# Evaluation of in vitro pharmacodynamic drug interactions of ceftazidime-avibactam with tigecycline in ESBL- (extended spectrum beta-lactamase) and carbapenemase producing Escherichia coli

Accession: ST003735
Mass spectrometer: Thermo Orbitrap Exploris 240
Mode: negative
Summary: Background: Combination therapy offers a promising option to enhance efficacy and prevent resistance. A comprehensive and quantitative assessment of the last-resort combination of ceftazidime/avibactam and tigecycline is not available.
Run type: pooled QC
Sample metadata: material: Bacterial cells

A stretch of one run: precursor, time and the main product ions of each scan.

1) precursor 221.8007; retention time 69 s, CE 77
**WEAK, ≤ 10 %** 94.9194	200.1266	205.8647	215.8638
**MEDIUM, 10–30 %** 221.8004
**VERY STRONG, > 70 %** 123.9023

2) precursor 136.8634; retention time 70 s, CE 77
**WEAK, ≤ 10 %** 59.0140	92.9771	99.9258
**VERY STRONG, > 70 %** 136.8632

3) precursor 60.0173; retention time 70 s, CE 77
**WEAK, ≤ 10 %** 59.9854
**VERY STRONG, > 70 %** 60.0173

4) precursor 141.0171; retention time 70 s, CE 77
**WEAK, ≤ 10 %** 49.4506	51.0133	52.4277	55.9272	124.2897	127.2553
**VERY STRONG, > 70 %** 59.0139

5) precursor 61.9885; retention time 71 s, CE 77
**WEAK, ≤ 10 %** 45.9936
**VERY STRONG, > 70 %** 61.9885

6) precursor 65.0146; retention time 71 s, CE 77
**WEAK, ≤ 10 %** 64.0069
**VERY STRONG, > 70 %** 65.0147

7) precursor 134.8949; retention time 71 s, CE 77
**WEAK, ≤ 10 %** 72.9884
**MEDIUM, 10–30 %** 99.9262
**VERY STRONG, > 70 %** 134.8947

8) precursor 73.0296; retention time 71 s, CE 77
**WEAK, ≤ 10 %** 52.8026
**VERY STRONG, > 70 %** 73.0296

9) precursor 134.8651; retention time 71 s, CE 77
**WEAK, ≤ 10 %** 72.6694	99.9258	110.7521
**VERY STRONG, > 70 %** 134.8656

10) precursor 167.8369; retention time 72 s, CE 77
**MEDIUM, 10–30 %** 167.8372
**VERY STRONG, > 70 %** 132.8681

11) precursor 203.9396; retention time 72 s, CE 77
**WEAK, ≤ 10 %** 49.5741	59.7785	78.3043	203.9399
**MEDIUM, 10–30 %** 114.9367
**VERY STRONG, > 70 %** 106.0413

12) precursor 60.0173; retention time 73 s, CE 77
**WEAK, ≤ 10 %** 59.9854
**VERY STRONG, > 70 %** 60.0173
